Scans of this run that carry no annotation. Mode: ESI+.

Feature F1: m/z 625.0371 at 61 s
Mass|relative abundance
393.9695|36
415.9720|39
455.9890|41
475.9897|41
477.9890|66
540.0059|148
541.0101|49
558.0139|71
622.0281|1000
623.0321|315

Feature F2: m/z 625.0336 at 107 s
Mass|relative abundance
351.9613|37
393.9699|48
413.9783|31
415.9703|32
455.9882|35
475.9939|57
477.9870|69
540.0048|189
541.0076|37
558.0171|37
622.0283|1000
623.0302|371

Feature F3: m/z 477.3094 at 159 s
Mass|relative abundance
89.0606|559
93.9071|144
106.0334|186
131.0701|131
133.0862|1000
160.0025|220
177.1130|437
181.0480|254
203.0543|127
211.0256|140
211.0979|136
218.0697|127
223.1125|136
233.1008|131
237.0851|191
266.1407|127
267.1534|343
278.9052|161
279.1357|220
285.0228|157
287.0521|157
288.2038|131
307.0028|203
353.2083|131
371.2239|144
457.7263|127
459.2787|339
475.3245|365

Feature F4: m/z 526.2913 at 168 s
Mass|relative abundance
97.0649|111
120.0865|127
125.0201|143
137.0596|390
140.0488|191
151.0415|179
169.0475|119
173.1281|123
181.0510|673
185.0808|80
219.1003|92
265.1075|215
265.1364|119
266.1510|92
267.1218|88
267.1567|362
268.1606|92
283.1281|147
283.1549|96
287.1398|119
323.1387|219
327.0797|96
327.1533|151
345.1002|123
437.7539|135
526.2926|1000

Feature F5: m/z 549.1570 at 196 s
Mass|relative abundance
111.0455|78
127.1129|56
139.0772|60
147.0342|65
151.1190|58
154.0586|56
165.0981|60
166.0898|60
168.0693|63
177.0147|56
181.0495|136
182.0532|78
184.0762|63
185.0769|74
204.0858|63
219.0719|69
220.0032|63
220.0319|91
221.0441|58
258.0265|71
267.1586|88
292.0742|58
304.1700|58
310.1661|58
355.1573|65
519.1033|67
535.1384|60
549.1569|1000

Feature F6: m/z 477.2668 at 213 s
Mass|relative abundance
97.0751|63
111.0834|63
115.1049|54
129.9827|53
132.9487|51
145.1017|51
147.0440|97
175.0754|53
183.1034|63
183.1396|95
185.0959|54
195.0642|63
195.1170|56
213.0294|59
219.0813|56
223.0710|56
229.0382|51
243.0091|54
253.0985|59
265.1323|64
278.1509|68
280.1239|59
298.0743|51
347.1604|54
375.2116|56
419.2249|54
435.2289|54
477.2661|1000

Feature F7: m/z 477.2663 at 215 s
Mass|relative abundance
54.9083|51
131.0633|56
135.0718|56
137.0998|56
162.0950|48
171.0624|83
175.1081|46
177.0464|48
180.0640|53
181.0541|46
183.0667|54
199.0928|111
203.1167|68
215.1067|49
219.1031|65
231.1859|85
233.1521|51
277.1271|53
281.1496|66
301.0694|53
317.0995|48
341.2157|48
342.1691|49
357.1227|59
383.9558|60
391.1959|79
423.1491|53
477.2668|1000

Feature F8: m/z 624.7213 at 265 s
Mass|relative abundance
89.0606|34
133.0862|74
177.1113|55
393.9715|47
413.9763|32
455.9889|32
475.9931|40
477.9902|56
540.0058|116
558.0145|56
622.0282|1000
623.0303|229

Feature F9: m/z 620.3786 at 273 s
Mass|relative abundance
248.9788|140
287.9482|69
289.9445|94
290.9266|117
291.9399|96
292.9205|85
308.9402|87
309.9527|73
329.9595|86
331.9547|187
333.9492|96
351.9630|136
352.9414|113
371.9706|87
373.9596|91
393.9696|410
395.9636|70
413.9754|231
415.9700|239
455.9879|214
457.9860|83
475.9960|325
477.9888|402
478.9850|77
540.0067|1000
541.0081|124
558.0206|392
602.0188|108

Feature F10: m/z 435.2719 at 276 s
Mass|relative abundance
81.0707|83
93.0726|81
98.1000|141
109.1003|174
119.0848|118
121.1034|91
125.0994|91
135.0797|86
167.0716|103
169.1035|81
171.1007|136
189.1100|123
217.0827|91
223.1393|83
226.1270|83
227.1264|199
230.1474|136
231.1323|83
245.1374|146
246.1795|101
273.1122|111
282.1310|83
293.1267|98
417.2615|93
432.1927|98
433.2183|108
433.2560|164
435.2704|1000

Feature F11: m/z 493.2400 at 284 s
Mass|relative abundance
99.0470|84
119.0587|70
139.0749|73
145.0968|80
161.0976|77
165.0981|136
166.0872|75
169.1216|84
171.1086|115
189.1246|80
192.1037|73
207.1469|80
209.1148|73
210.9966|77
227.1373|70
231.1223|82
249.1096|56
262.1197|66
264.1012|77
267.1183|73
343.2271|77
364.4153|80
366.2919|82
388.9196|87
477.2563|70
490.2833|124
491.2967|194
493.2383|1000

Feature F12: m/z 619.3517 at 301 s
Mass|relative abundance
125.9941|73
204.9725|73
227.1312|121
269.9367|113
270.9870|76
287.9456|77
289.9434|193
291.9368|102
331.9547|193
333.9485|109
351.9611|105
353.9578|77
371.9674|120
373.9642|133
393.9712|204
411.9730|91
413.9766|250
415.9730|188
455.9879|223
456.9926|76
457.9822|177
475.9909|281
477.9902|451
540.0033|1000
541.0074|125
558.0145|354
602.0179|91
617.3606|124

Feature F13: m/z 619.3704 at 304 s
Mass|relative abundance
125.9904|101
168.0051|109
227.1238|77
268.9355|86
289.9420|125
291.9352|81
292.9196|77
329.9639|94
331.9521|114
353.9604|85
373.9644|109
393.9745|319
413.9741|297
415.9735|104
416.9571|82
455.9836|220
457.9861|100
475.9933|324
477.9907|467
478.9830|80
539.9518|111
540.0062|1000
541.0100|111
542.0184|73
558.0171|615
559.0198|113
602.0251|152
619.3745|129

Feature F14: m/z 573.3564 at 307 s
Mass|relative abundance
97.1025|171
102.0764|85
107.0871|176
125.0985|507
133.1011|133
135.0795|126
143.1091|96
153.0933|83
171.1012|293
189.1129|498
190.1172|96
195.1030|81
201.1280|106
213.1152|99
227.1282|1000
228.1321|138
229.1442|118
245.1364|275
246.1418|81
293.2102|186
295.1884|159
369.2257|260
387.2382|328
388.2399|90
397.2258|88
415.2315|275
539.3199|230
557.3283|154

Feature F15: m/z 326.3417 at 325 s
Mass|relative abundance
91.0556|19
95.0870|20
97.1025|18
124.1221|19
213.1077|22
239.0390|13
267.9760|19
268.2641|41
292.3020|19
310.3062|19
324.3251|43
326.3416|1000

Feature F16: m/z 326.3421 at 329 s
Mass|relative abundance
93.0695|21
95.0860|37
107.0858|23
109.1027|20
123.0815|19
133.1024|24
137.0835|21
144.0934|23
212.2307|21
221.1565|24
268.2640|23
291.2748|21
324.3236|20
326.3419|1000

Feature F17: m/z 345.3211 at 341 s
Mass|relative abundance
109.1066|120
119.0891|80
121.0986|68
130.0757|60
149.0574|60
169.1113|62
228.1143|60
255.1300|66
255.2318|1000
256.2352|297
257.2442|42
280.1538|66
282.2809|345
283.2455|64
283.2846|40
343.3194|60
343.3864|98

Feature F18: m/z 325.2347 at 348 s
Mass|relative abundance
95.0914|720
109.1024|660
113.1010|680
131.1066|700
133.1048|660
143.0888|760
151.0529|620
152.0667|820
153.0690|1000
155.1257|620
167.0897|640
168.0553|420
170.1358|620
170.9915|720
178.0649|500
195.0808|520
214.2693|780
215.0313|620
228.0927|660
233.0363|860
251.0432|860
281.2949|400

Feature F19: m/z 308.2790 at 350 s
Mass|relative abundance
91.0561|919
92.0588|965
92.1210|129
93.0608|169
93.1291|86
109.0650|75
135.0411|59
161.0950|61
177.0942|68
212.2378|540
213.2408|1000
214.2430|792
215.2500|83
231.8859|68
304.2929|68
305.3058|112
306.3057|816

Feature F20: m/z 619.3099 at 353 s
Mass|relative abundance
107.0888|60
191.9586|56
269.9315|48
289.9417|86
290.9249|55
291.9380|59
329.9399|47
329.9641|46
331.9515|60
333.9540|73
348.9546|46
351.9588|63
393.9706|191
395.9597|76
397.2203|45
413.9742|85
415.2270|57
415.9750|98
416.9535|75
447.2362|44
455.9891|155
475.9930|152
477.9864|140
499.3615|65
540.0041|525
541.0042|109
558.0125|217
619.3088|1000

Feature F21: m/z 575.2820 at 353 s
Mass|relative abundance
97.1004|78
99.0847|78
105.0687|62
125.0824|95
133.0657|75
152.0777|88
171.0997|100
173.1282|85
189.1122|68
190.1749|93
203.1508|83
225.1428|78
227.1331|135
241.1746|85
293.2153|110
299.1271|80
303.1124|65
345.1990|120
349.1964|88
389.1396|93
425.1792|88
455.3381|137
456.4192|75
469.3409|88
515.3948|97
572.0293|62
573.3566|60
575.2817|1000

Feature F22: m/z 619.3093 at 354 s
Mass|relative abundance
125.9934|83
167.9969|74
189.1144|98
270.9863|81
274.9349|68
289.9446|121
292.9262|72
309.9522|78
311.9513|88
329.9570|100
351.9563|97
352.9439|64
353.9497|102
371.0138|67
371.9671|66
393.9085|71
393.9712|244
413.9765|185
415.9747|123
455.9894|178
457.9839|68
475.9951|243
477.9890|373
499.3584|129
540.0053|1000
558.0148|373
559.0135|88
619.3079|989

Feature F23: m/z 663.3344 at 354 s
Mass|relative abundance
93.0787|43
110.1094|43
119.0825|93
149.0549|44
161.1380|57
171.1030|61
179.1139|43
182.1247|43
184.0782|113
199.1261|44
199.1458|72
227.1246|48
241.1807|44
245.1343|45
256.1360|49
264.1302|44
281.1411|44
309.2736|59
331.1237|49
382.0537|45
395.2047|60
401.2492|43
421.2896|48
451.3302|48
543.3834|116
561.3878|43
661.3834|55
663.3358|1000

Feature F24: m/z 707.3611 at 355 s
Mass|relative abundance
147.1181|59
149.0977|57
167.1066|57
173.0966|56
184.0743|83
205.0854|97
207.1668|73
213.1316|59
227.1351|82
251.1251|56
285.1699|56
291.1989|61
311.1803|56
331.1926|68
331.2288|68
367.1841|101
377.2538|64
379.1476|56
395.2405|56
407.2390|66
477.2038|61
485.3309|66
554.2768|57
561.3553|68
669.4045|57
704.4358|66
705.3468|71
707.3632|1000

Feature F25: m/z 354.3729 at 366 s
Mass|relative abundance
95.0889|42
135.0185|56
135.0458|49
136.0594|55
163.0522|52
163.1132|53
167.0818|53
197.0908|41
267.1552|50
269.2477|58
281.1071|44
292.0529|34
296.2648|50
296.2996|91
339.3824|53
354.3712|1000

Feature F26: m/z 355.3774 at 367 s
Mass|relative abundance
107.0870|325
109.1048|217
135.0786|283
149.0986|300
163.0623|250
174.1409|475
194.9526|367
237.1125|250
255.2284|250
269.2447|975
283.2690|392
296.2939|742
341.2227|250
353.2205|208
353.2904|250
355.3723|1000

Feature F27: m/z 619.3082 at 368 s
Mass|relative abundance
105.9861|42
204.9786|52
227.1293|47
241.1465|59
250.9136|44
269.9402|46
289.9442|59
290.9291|46
331.9529|66
353.2679|41
373.9674|43
393.9700|157
395.9650|76
413.9770|112
415.9738|66
434.9623|63
435.9804|49
455.9863|150
457.9799|114
475.9959|156
477.9891|214
498.9892|42
499.3628|110
540.0041|497
558.0170|184
559.0164|63
601.3917|42
619.3074|1000

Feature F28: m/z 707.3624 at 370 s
Mass|relative abundance
66.9024|55
107.0834|74
109.0681|50
128.0441|53
139.0771|50
151.0822|55
157.1037|50
161.0975|62
174.1016|71
184.0716|101
185.1347|78
189.1114|75
209.1205|55
227.1321|77
237.1511|52
277.2135|52
283.1582|56
292.2033|50
293.2118|52
401.2073|55
413.1923|67
439.2426|96
481.2816|65
605.4420|53
607.4266|111
704.4308|67
705.4614|96
707.3650|1000

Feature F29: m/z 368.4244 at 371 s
Mass|relative abundance
109.1046|41
161.0623|38
180.1496|52
267.1072|29
268.2609|32
281.2469|118
282.2433|29
283.2637|553
283.3260|34
310.3094|26
322.3056|60
323.2864|26
323.3203|33
324.2974|40
339.7019|38
366.3453|33
368.4241|1000

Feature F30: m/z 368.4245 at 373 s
Mass|relative abundance
89.0656|45
109.1046|29
147.1188|27
159.1095|26
203.0544|30
244.1029|28
267.0024|29
281.2478|46
283.2636|744
310.3088|98
322.3038|52
368.4246|1000

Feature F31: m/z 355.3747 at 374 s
Mass|relative abundance
123.0705|180
131.9745|186
135.0347|186
163.1566|251
227.0866|164
255.0823|164
257.1028|219
269.2476|284
296.2924|273
310.3134|552
311.3027|120
316.1357|164
355.3776|1000

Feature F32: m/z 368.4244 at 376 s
Mass|relative abundance
85.1012|24
89.0560|32
91.0566|29
95.0977|38
101.0769|32
198.0906|32
201.0417|31
209.1379|34
221.1122|40
221.9154|31
229.0742|32
230.0760|32
283.2213|37
283.2636|746
284.2756|22
293.1676|34
310.3116|57
317.3797|36
322.2659|33
322.3097|35
323.3044|51
323.3357|33
324.3262|38
355.3449|33
368.4256|1000

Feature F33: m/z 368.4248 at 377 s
Mass|relative abundance
71.0734|40
81.0689|40
88.0760|33
95.0860|35
97.1103|33
131.0632|33
146.1685|39
179.0725|38
234.9801|45
236.1232|38
259.1952|39
283.2628|761
288.9851|33
309.2687|33
310.3127|47
322.3107|50
354.3358|29
356.1223|33
366.2041|41
368.4243|1000

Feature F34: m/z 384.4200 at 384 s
Mass|relative abundance
91.0557|42
149.0137|52
185.0498|57
210.1414|45
283.2958|41
295.2274|45
295.2614|61
296.2695|35
297.2770|166
298.2875|43
310.3071|30
322.2982|52
324.3267|141
325.3299|71
382.4073|42
382.4473|48
384.4199|1000

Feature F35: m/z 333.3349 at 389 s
Mass|relative abundance
91.0556|804
92.0591|44
240.2690|1000
241.2717|167
333.3339|166

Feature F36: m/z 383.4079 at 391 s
Mass|relative abundance
89.0637|43
92.0616|45
95.0831|31
98.9954|43
114.9253|47
121.0967|45
123.1279|40
125.0946|44
137.1343|33
177.1243|49
216.0276|41
229.1313|40
233.0347|33
251.0461|43
284.2650|49
294.0819|43
295.2613|40
297.2789|585
297.3249|64
309.2774|55
323.2880|32
324.3250|1000
324.8340|43
325.3292|154
327.0774|166
379.1437|40
381.3922|48
383.4043|380

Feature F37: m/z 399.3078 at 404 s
Mass|relative abundance
81.0720|37
91.0543|42
95.0869|33
109.0650|38
309.2785|1000
310.2816|302
311.2948|243
312.2996|53
399.3068|783

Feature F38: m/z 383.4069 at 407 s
Mass|relative abundance
97.1045|86
102.0932|149
142.9816|76
148.1253|96
157.1038|78
171.1165|131
179.1406|83
213.1659|83
221.0204|81
241.1561|116
249.0504|63
283.2710|106
284.2638|65
297.2780|546
310.3085|93
310.7169|78
311.2978|73
324.3259|1000
325.3341|189
327.0806|113
381.3841|50
383.4085|680

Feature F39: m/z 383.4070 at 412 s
Mass|relative abundance
85.1038|53
91.0544|50
93.0752|45
95.0879|57
102.0928|49
108.0959|55
113.0967|46
132.0865|50
153.0960|50
156.1641|43
159.1245|54
164.9879|46
172.0842|45
173.1310|54
209.0808|50
245.0714|41
261.8598|46
289.2492|41
297.2297|55
297.2796|378
297.3318|54
311.2697|42
324.3260|1000
325.2699|57
325.3309|166
347.2899|43
383.4071|487

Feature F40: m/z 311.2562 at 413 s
Mass|relative abundance
78.0462|74
135.0443|578
143.0863|91
146.0728|256
147.0400|59
161.0960|1000
162.1012|179
177.0583|79
192.1076|79
203.1024|101

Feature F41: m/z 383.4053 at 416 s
Mass|relative abundance
91.0710|101
96.0887|90
99.1184|95
102.0904|158
139.0771|82
154.0634|92
163.1488|87
177.1762|82
208.1799|90
296.1140|84
297.2776|519
301.1349|122
311.2965|60
318.1570|90
324.3262|1000
325.3316|188
366.3718|84
381.0307|82
381.3265|54
383.4060|712

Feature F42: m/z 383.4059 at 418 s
Mass|relative abundance
97.1017|153
129.0509|109
137.0625|129
294.3118|89
296.2775|113
297.2822|613
311.2942|137
321.1906|121
324.3282|274
324.3857|129
325.3065|89
338.3459|194
381.3290|85
381.3902|153
383.4062|1000

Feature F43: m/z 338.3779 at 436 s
Mass|relative abundance
119.0873|82
163.0066|95
172.9894|95
185.0169|52
193.1193|69
203.0147|77
277.2880|71
338.3775|1000

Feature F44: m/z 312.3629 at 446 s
Mass|relative abundance
91.0535|14
92.0251|17
95.0860|14
107.0508|21
109.0632|14
109.1024|15
118.0764|21
125.0980|16
133.1040|27
135.0452|259
136.0490|51
146.0728|36
147.0478|21
161.0966|448
162.1016|77
163.1031|30
177.0537|25
186.0153|16
199.1402|14
222.0696|14
255.0996|18
296.3403|14
312.3622|1000

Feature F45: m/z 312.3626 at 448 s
Mass|relative abundance
91.0546|30
92.0254|16
93.0695|10
109.0671|27
121.0640|17
123.0833|11
135.0445|259
136.0470|24
137.0564|10
146.0737|39
147.0440|26
148.0492|10
150.0702|10
161.0976|264
162.0995|48
167.0922|14
177.0521|18
219.8761|13
254.1513|17
256.1152|13
290.6900|13
312.3628|1000

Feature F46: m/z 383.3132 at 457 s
Mass|relative abundance
78.9546|44
98.9836|40
107.0858|46
123.1166|34
143.0816|52
154.9645|42
159.1220|34
185.0930|46
211.0544|47
214.2547|62
239.0731|42
250.2297|39
258.2375|43
279.1046|40
323.3353|57
333.2398|40
338.3450|40
365.2813|26
368.3910|69
381.3868|40
383.3133|1000

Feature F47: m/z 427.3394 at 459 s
Mass|relative abundance
85.1167|88
95.0871|110
97.1064|110
105.0738|134
108.0296|94
110.1073|123
111.0811|80
136.9576|99
147.1190|67
153.0714|86
153.1009|99
161.1279|86
176.9775|86
191.1840|86
217.1971|80
223.0916|99
268.2304|96
295.1519|96
311.2938|126
315.1272|94
322.3158|123
339.3206|193
340.3321|67
341.3222|88
395.6918|83
425.2421|53
427.3402|1000

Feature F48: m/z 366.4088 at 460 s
Mass|relative abundance
97.1073|19
141.0683|9
270.0698|12
270.3055|12
324.3264|23
325.3283|12
364.3856|12
366.4091|1000

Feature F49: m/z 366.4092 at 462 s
Mass|relative abundance
85.1057|10
107.0838|11
145.0655|12
161.1304|9
212.2443|9
255.0885|9
255.1501|9
266.1439|9
324.3268|35
350.2018|9
366.4088|1000

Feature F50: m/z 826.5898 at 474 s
Mass|relative abundance
89.0619|55
107.0900|53
125.1359|63
133.1002|99
175.0884|58
177.1116|79
207.1039|57
261.1428|60
275.1751|53
311.2437|62
311.2943|1000
312.2973|277
339.3312|55
340.3926|125
357.2696|55
368.4218|135
395.2881|53
400.2528|58
413.2087|55
479.3773|53
485.3737|55
809.5632|104
822.5195|55
823.3372|71
823.5287|58
824.4823|60
824.5605|110
826.5904|99

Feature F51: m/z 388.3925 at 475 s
Mass|relative abundance
91.0558|759
92.0602|49
93.0714|59
101.0589|75
131.0920|79
159.1171|81
160.1203|77
282.2748|45
290.1442|69
296.3302|805
296.8309|59
297.2877|45
297.3315|361
298.3364|99
388.3922|1000

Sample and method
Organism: Homo sapiens
MS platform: maXis
Study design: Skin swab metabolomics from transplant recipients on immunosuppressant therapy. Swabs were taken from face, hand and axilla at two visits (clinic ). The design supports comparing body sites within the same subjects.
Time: clinic visit
Extract: methanol 100%
Method: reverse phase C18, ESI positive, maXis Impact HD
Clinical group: transplant recipients, chronic illness
Side: Left
Treatment: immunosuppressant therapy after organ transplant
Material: hand skin swab
Study: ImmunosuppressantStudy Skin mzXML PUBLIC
